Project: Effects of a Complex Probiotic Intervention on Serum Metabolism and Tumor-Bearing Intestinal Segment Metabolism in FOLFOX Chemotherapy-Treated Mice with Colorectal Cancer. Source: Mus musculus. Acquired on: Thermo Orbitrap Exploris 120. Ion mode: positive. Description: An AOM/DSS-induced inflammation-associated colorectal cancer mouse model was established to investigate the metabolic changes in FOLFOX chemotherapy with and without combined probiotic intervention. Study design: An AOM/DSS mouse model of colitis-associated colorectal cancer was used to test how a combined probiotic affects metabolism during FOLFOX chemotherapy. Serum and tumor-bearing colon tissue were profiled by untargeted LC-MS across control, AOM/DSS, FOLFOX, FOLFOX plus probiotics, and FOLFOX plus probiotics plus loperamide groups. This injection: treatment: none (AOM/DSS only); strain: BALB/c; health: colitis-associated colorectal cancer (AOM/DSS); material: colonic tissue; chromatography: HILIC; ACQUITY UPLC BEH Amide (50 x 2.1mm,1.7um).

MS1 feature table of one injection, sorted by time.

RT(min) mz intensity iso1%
2.19 97.076 6.3e5 -
2.19 543.350 6.0e5 -
2.19 387.296 4.6e5 -
2.19 432.332 4.0e5 -
2.19 245.090 3.7e5 -
2.19 326.083 3.6e5 -
2.19 550.129 3.5e5 -
2.20 283.075 3.3e6 14
2.20 277.155 2.1e6 17
2.20 202.097 1.5e6 -
2.20 185.071 1.1e6 -
2.20 318.202 9.5e5 19
2.20 357.152 6.3e5 -
2.20 367.026 5.5e5 -
2.20 144.065 5.5e5 -
2.20 402.285 5.0e5 -
2.20 196.144 4.8e5 -
2.20 247.155 4.7e5 -
2.20 351.052 4.4e5 -
2.20 126.102 4.2e5 -
2.20 340.248 4.0e5 -
2.20 293.117 3.6e5 -
2.20 113.048 3.3e5 -
2.21 190.144 3.5e6 -
2.21 144.138 1.3e6 8
2.21 493.281 9.3e5 -
2.21 180.102 7.6e5 -
2.22 83.060 2.3e6 -
2.22 141.113 8.6e5 -
2.22 498.356 8.1e5 -
2.22 113.107 5.9e5 -
2.22 314.123 3.2e5 -
2.23 102.066 2.3e6 -
2.23 88.087 2.2e6 -
2.23 84.081 1.9e6 -
2.23 176.139 6.6e5 -
2.23 100.112 6.0e5 -
2.23 161.136 5.1e5 -
2.23 198.076 3.5e5 -
2.23 142.086 3.4e5 -
